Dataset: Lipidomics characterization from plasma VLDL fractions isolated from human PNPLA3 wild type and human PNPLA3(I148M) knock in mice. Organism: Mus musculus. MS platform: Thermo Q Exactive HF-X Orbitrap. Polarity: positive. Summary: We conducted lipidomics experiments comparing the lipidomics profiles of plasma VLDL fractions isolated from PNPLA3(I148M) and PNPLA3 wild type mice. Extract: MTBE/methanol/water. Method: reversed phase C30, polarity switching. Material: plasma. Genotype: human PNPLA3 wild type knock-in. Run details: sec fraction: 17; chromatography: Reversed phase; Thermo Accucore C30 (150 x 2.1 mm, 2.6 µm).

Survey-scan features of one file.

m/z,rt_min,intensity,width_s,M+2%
875.7558,12.42,2.2e5,8,-
242.0347,12.42,1.6e5,43,-
679.6348,12.42,1.4e5,24,-
302.2335,12.42,1.4e5,9,-
739.5939,12.43,4.9e5,13,-
610.1845,12.43,2.9e5,15,-
374.3028,12.43,2.3e5,53,-
612.1830,12.43,1.7e5,9,-
265.0034,12.43,1.6e5,182,-
313.1617,12.43,1.3e5,32,-
591.5648,12.45,1.6e5,45,-
248.1352,12.45,1.6e5,53,-
549.4819,12.45,1.5e5,28,-
339.2139,12.45,1.5e5,27,-
280.1760,12.46,1.4e5,40,-
279.1574,12.48,1.4e5,28,-
776.5732,12.49,1.2e5,11,-
764.5207,12.51,4.4e5,6,-
266.1385,12.54,1.1e5,10,-
395.3550,12.57,2.6e5,44,-
258.1560,12.57,1.6e5,43,-
256.1906,12.57,1.4e5,45,-
431.3845,12.57,1.3e5,15,-
421.3518,12.57,1.2e5,35,-
204.1239,12.57,1.2e5,13,-
274.2012,12.58,1.7e5,45,-
339.3733,12.58,1.1e5,11,-
213.1096,12.60,2.6e5,46,-
255.1814,12.60,2.3e5,166,-
457.2772,12.60,1.9e5,45,-
557.4456,12.60,1.7e5,24,-
293.1722,12.60,1.4e5,42,-
240.1528,12.60,1.3e5,29,-
293.2085,12.60,1.2e5,28,-
512.3010,12.60,1.2e5,13,-
804.5516,12.61,4.0e5,9,-
269.1606,12.61,1.5e5,41,-
364.3053,12.61,1.2e5,13,-
227.2117,12.61,1.1e5,12,-
297.2032,12.63,1.5e5,35,-
233.1535,12.63,1.4e5,24,-
215.2200,12.63,1.2e5,14,-
225.1960,12.63,1.2e5,8,-
270.1557,12.63,1.1e5,15,-
328.2539,12.64,2.9e5,48,-
216.1456,12.64,1.3e5,25,-
323.2190,12.64,1.3e5,38,-
213.1709,12.66,1.3e5,45,-
255.0749,12.66,1.3e5,32,-
271.1764,12.66,1.2e5,23,-
240.1807,12.67,1.2e5,17,-
405.1254,12.67,1.2e5,12,-
255.1061,12.70,3.8e5,39,-
214.1801,12.70,1.2e5,24,-
746.6764,12.72,1.4e5,21,-
229.1046,12.72,1.2e5,24,-
329.1931,12.75,2.0e5,179,-
343.0448,12.75,1.9e5,30,-
265.0907,12.75,1.3e5,20,-
275.2773,12.75,1.3e5,33,-
231.1350,12.75,1.2e5,21,-
651.5667,12.76,2.7e5,27,-
269.1719,12.76,2.6e5,59,-
283.1874,12.76,1.5e5,35,-
356.9091,12.76,1.2e5,24,-
248.1241,12.77,1.6e5,42,-
231.1200,12.77,1.5e5,26,-
245.1721,12.77,1.4e5,41,-
307.2489,12.77,1.2e5,21,-
211.1440,12.77,1.1e5,19,-
201.1597,12.79,1.7e5,47,-
309.2277,12.79,1.7e5,46,-
561.5723,12.79,1.3e5,13,-
656.5252,12.79,1.2e5,4,-
204.1595,12.80,1.4e5,45,-
309.2033,12.80,1.4e5,39,-
414.2695,12.80,1.2e5,13,-
215.1754,12.80,1.2e5,22,-
241.2022,12.82,2.2e5,260,-
726.6110,12.82,1.3e5,6,-
333.2395,12.82,1.2e5,21,-
339.0514,12.82,1.2e5,20,-
285.2980,12.82,1.1e5,30,-
229.1546,12.83,2.4e5,168,-
513.4194,12.83,1.5e5,49,-
309.1304,12.83,1.4e5,45,-
289.1619,12.85,1.8e5,43,-
293.1969,12.85,1.4e5,12,-
345.0470,12.85,1.3e5,40,-
293.2697,12.86,1.5e5,29,-
542.4265,12.86,1.4e5,32,-
775.6949,12.86,1.4e5,9,-
281.1721,12.86,1.4e5,45,-
294.2276,12.86,1.4e5,25,-
224.1501,12.86,1.4e5,40,-
255.1449,12.86,1.3e5,24,-
429.3184,12.86,1.3e5,15,-
466.4045,12.88,3.1e5,27,-
237.1341,12.88,2.0e5,174,-
432.2804,12.88,1.6e5,43,-
203.1503,12.88,1.4e5,27,-
306.0312,12.88,1.4e5,45,-
578.5704,12.88,1.3e5,6,-
233.1535,12.88,1.2e5,5,-
350.2980,12.89,2.0e5,47,-
665.6007,12.89,1.5e5,16,-
305.0289,12.89,1.4e5,41,-
297.1218,12.91,1.9e5,158,-
331.2089,12.91,1.5e5,6,-
645.4982,12.91,1.3e5,41,-
309.1672,12.91,1.3e5,16,-
791.5588,12.91,1.2e5,7,-
295.2127,12.91,1.2e5,16,-
733.5073,12.92,3.3e5,21,-
740.5227,12.92,2.1e5,6,-
750.5243,12.92,2.0e5,15,-
765.5388,12.92,1.9e5,15,-
265.2385,12.92,1.5e5,145,-
549.4818,12.92,1.5e5,15,-
313.1166,12.92,1.4e5,40,-
230.1751,12.92,1.4e5,10,-
731.6861,12.92,1.4e5,9,-
517.2561,12.92,1.3e5,11,-
267.1930,12.92,1.2e5,7,-
475.4623,12.94,1.3e5,18,-
777.5522,12.95,2.4e5,19,-
700.6401,12.95,2.2e5,20,-
221.1759,12.95,1.6e5,152,-
224.9212,12.95,1.5e5,27,-
249.1706,12.95,1.5e5,17,-
227.1003,12.95,1.3e5,31,-
803.5006,12.95,1.3e5,10,-
792.5430,12.97,3.8e5,16,-
819.5532,12.97,3.4e5,16,-
722.5288,12.97,3.0e5,21,-
341.2661,12.97,2.4e5,47,-
607.3915,12.97,1.6e5,10,-
343.0446,12.97,1.5e5,13,-
222.1347,12.97,1.3e5,37,-
240.1898,12.97,1.3e5,9,-
279.1574,12.97,1.2e5,7,-
369.2975,12.98,1.6e5,40,-
453.3979,12.98,1.4e5,43,-
699.6403,13.00,2.1e5,16,-
455.3772,13.00,1.7e5,65,-
736.5068,13.01,5.2e5,15,-
776.5471,13.01,4.5e5,20,-
721.5078,13.01,3.7e5,20,-
833.5698,13.01,3.7e5,16,-
701.4099,13.01,3.3e5,18,-
766.5388,13.01,2.3e5,9,-
734.5106,13.01,1.7e5,12,-
542.4264,13.01,1.2e5,4,-
214.1800,13.01,1.2e5,11,-
1070.7558,13.01,1.1e5,9,-
793.5444,13.03,2.1e5,18,-
722.5015,13.03,2.0e5,17,-
202.1380,13.03,1.7e5,303,-
277.0692,13.03,1.3e5,15,-
719.6498,13.04,1.4e5,30,-
287.1466,13.04,1.3e5,7,-
294.2277,13.04,1.2e5,11,-
295.2492,13.04,1.2e5,12,-
219.1449,13.05,2.1e5,242,-
265.1657,13.05,1.7e5,154,-
385.2924,13.05,1.4e5,46,-
251.1253,13.05,1.2e5,6,-
503.4938,13.05,1.2e5,7,-
629.5030,13.07,1.3e5,20,-
605.5988,13.07,1.2e5,10,-
653.5699,13.07,1.1e5,5,-
275.2773,13.10,1.6e5,12,-
820.5896,13.10,1.5e5,11,-
255.1449,13.12,1.7e5,12,-
283.2128,13.12,1.3e5,13,-
551.2413,13.12,1.2e5,10,-
425.2872,13.13,2.0e5,44,-
430.3641,13.13,1.6e5,14,-
226.0992,13.13,1.2e5,26,-
638.6072,13.14,4.2e5,5,-
786.6837,13.14,4.2e5,17,-
722.5903,13.14,4.2e5,4,-
279.1813,13.14,2.0e5,73,-
396.2835,13.16,2.7e5,10,-
743.6765,13.16,2.6e5,3,-
585.4772,13.17,1.8e5,7,-
454.3129,13.19,2.7e5,9,-
726.6121,13.19,2.1e5,19,-
546.2858,13.19,2.0e5,10,-
224.9227,13.20,4.2e5,6,-
911.5708,13.20,4.0e5,10,-
1141.4084,13.20,3.0e5,4,-
265.0908,13.20,2.4e5,12,-
875.7567,13.20,2.2e5,8,-
891.6542,13.20,2.2e5,6,-
203.1503,13.20,1.9e5,74,-
747.5653,13.20,1.8e5,19,-
726.6944,13.20,1.5e5,9,-
791.5691,13.22,5.0e5,9,-
1151.8995,13.22,3.6e5,6,-
